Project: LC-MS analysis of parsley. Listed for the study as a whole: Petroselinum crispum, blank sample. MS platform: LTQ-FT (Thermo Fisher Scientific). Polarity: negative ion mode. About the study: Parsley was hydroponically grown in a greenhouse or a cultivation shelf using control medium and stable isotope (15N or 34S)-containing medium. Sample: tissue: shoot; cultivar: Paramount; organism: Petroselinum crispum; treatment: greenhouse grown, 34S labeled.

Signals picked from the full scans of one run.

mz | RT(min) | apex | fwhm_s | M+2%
695.1881 | 15.48 | 3.1e4 | 49 | -
1105.2330 | 15.48 | 1.9e4 | 44 | 19
877.2090 | 15.48 | 1.6e4 | 49 | -
191.0200 | 15.53 | 4.4e4 | 52 | -
191.0194 | 15.57 | 4.2e4 | 49 | -
613.0294 | 15.57 | 2.4e4 | 37 | 9
421.0025 | 15.61 | 9.7e4 | 45 | -
763.1173 | 15.61 | 7.9e4 | 42 | 6
650.9851 | 15.61 | 2.5e4 | 37 | -
875.2507 | 15.61 | 2.5e4 | 57 | 10
534.1394 | 15.69 | 2.9e4 | 57 | -
387.1145 | 15.87 | 3.2e4 | 67 | -
387.1144 | 16.05 | 3.7e4 | 50 | -
341.1091 | 16.18 | 2.3e4 | 109 | 3
475.1301 | 16.65 | 9.3e4 | 83 | 3
387.1143 | 18.14 | 2.8e4 | 54 | -
517.1407 | 18.34 | 3.0e4 | 78 | -
661.1823 | 18.53 | 2.0e4 | 180 | -
387.1143 | 20.28 | 2.1e4 | 24 | -
549.1666 | 20.39 | 7.7e4 | 17 | 3
503.1614 | 20.39 | 5.1e4 | 17 | 2
643.1722 | 20.39 | 2.6e4 | 42 | -
637.1829 | 20.39 | 1.8e4 | 17 | 4
343.1246 | 20.56 | 3.4e4 | 13 | -
603.1777 | 20.61 | 4.3e4 | 16 | -
297.1192 | 20.61 | 3.5e4 | 17 | -
563.1830 | 20.66 | 2.3e4 | 10 | -
943.2782 | 20.66 | 2.0e4 | 7 | -
519.1567 | 20.66 | 1.6e4 | 10 | -
431.1772 | 20.70 | 4.6e4 | 9 | -
346.0559 | 20.70 | 2.5e4 | 9 | -
613.1606 | 20.70 | 2.3e4 | 6 | -
261.0732 | 20.70 | 2.3e4 | 9 | -
971.1806 | 20.70 | 2.3e4 | 6 | -
928.2525 | 20.70 | 2.3e4 | 6 | -
644.1619 | 20.70 | 1.8e4 | 12 | -
338.0812 | 20.70 | 1.7e4 | 9 | -
655.1355 | 20.70 | 1.7e4 | 6 | -
662.1014 | 20.73 | 5.1e4 | 9 | -
475.1670 | 20.73 | 2.4e4 | 9 | -
737.2349 | 20.73 | 2.2e4 | 9 | -
796.1593 | 20.73 | 1.9e4 | 6 | -
441.0887 | 20.73 | 1.8e4 | 12 | -
191.0192 | 21.06 | 1.9e4 | 22 | -
421.0024 | 21.11 | 2.7e4 | 22 | 7
191.0200 | 21.11 | 2.2e4 | 16 | -
191.0195 | 21.11 | 2.0e4 | 25 | -
295.1034 | 21.43 | 5.8e4 | 20 | 1
613.1400 | 23.44 | 4.2e4 | 21 | 101
661.1823 | 24.99 | 5.1e4 | 53 | 5
389.1090 | 25.55 | 2.6e4 | 71 | 3
473.1332 | 25.55 | 2.6e4 | 14 | -
645.1881 | 25.59 | 5.1e4 | 39 | -
359.0985 | 25.59 | 2.2e4 | 14 | -
536.1126 | 25.87 | 2.1e4 | 56 | 4
538.1081 | 25.92 | 9.7e4 | 42 | 96
477.1250 | 25.92 | 1.8e4 | 73 | 4
387.0933 | 25.96 | 6.9e4 | 14 | 2
409.1717 | 25.96 | 3.6e4 | 36 | -
339.1298 | 26.05 | 5.7e4 | 13 | -
385.1352 | 26.05 | 5.2e4 | 8 | -
455.1408 | 26.05 | 1.7e4 | 13 | -
421.1352 | 26.25 | 6.6e4 | 31 | -
375.1297 | 26.25 | 2.4e4 | 17 | -
439.1459 | 26.25 | 1.8e4 | 20 | -
393.1767 | 26.53 | 2.2e4 | 17 | -
357.1403 | 26.67 | 1.7e4 | 14 | -
309.1193 | 26.80 | 3.4e4 | 35 | -
541.2138 | 26.89 | 2.9e4 | 27 | -
507.1722 | 26.89 | 1.6e4 | 50 | -
409.1715 | 26.94 | 8.2e4 | 19 | -
389.1090 | 26.94 | 6.4e4 | 13 | -
363.1662 | 26.94 | 1.9e4 | 16 | -
393.1769 | 26.94 | 1.8e4 | 14 | -
536.1128 | 27.12 | 5.6e4 | 13 | -
591.2143 | 27.16 | 2.5e4 | 18 | -
671.2402 | 27.20 | 7.6e4 | 13 | 6
375.1298 | 27.24 | 5.3e4 | 13 | -
659.2767 | 27.24 | 3.5e4 | 45 | -
477.1251 | 27.29 | 5.1e4 | 13 | -
591.2142 | 27.46 | 2.2e4 | 13 | -
691.2662 | 27.46 | 1.9e4 | 13 | -
397.1352 | 27.55 | 3.1e4 | 13 | -
511.2034 | 27.60 | 1.9e4 | 13 | -
350.1458 | 27.81 | 4.9e4 | 13 | -
507.1722 | 27.81 | 3.7e4 | 15 | -
553.1778 | 27.81 | 1.9e4 | 18 | -
350.0719 | 27.86 | 2.0e4 | 33 | -
683.1696 | 27.86 | 2.0e4 | 18 | -
395.1561 | 27.94 | 6.3e4 | 20 | -
807.2955 | 27.94 | 4.1e4 | 21 | 5
839.2847 | 27.94 | 2.6e4 | 15 | 8
441.1615 | 27.99 | 6.9e4 | 20 | 2
361.1143 | 28.03 | 1.9e4 | 10 | -
327.1299 | 28.07 | 2.7e4 | 15 | -
891.2792 | 28.24 | 5.0e4 | 10 | 9
887.2513 | 28.24 | 4.5e4 | 10 | 8
683.1696 | 28.24 | 2.0e4 | 13 | -
311.1349 | 28.32 | 2.6e4 | 16 | -
409.1716 | 28.41 | 9.2e4 | 13 | -
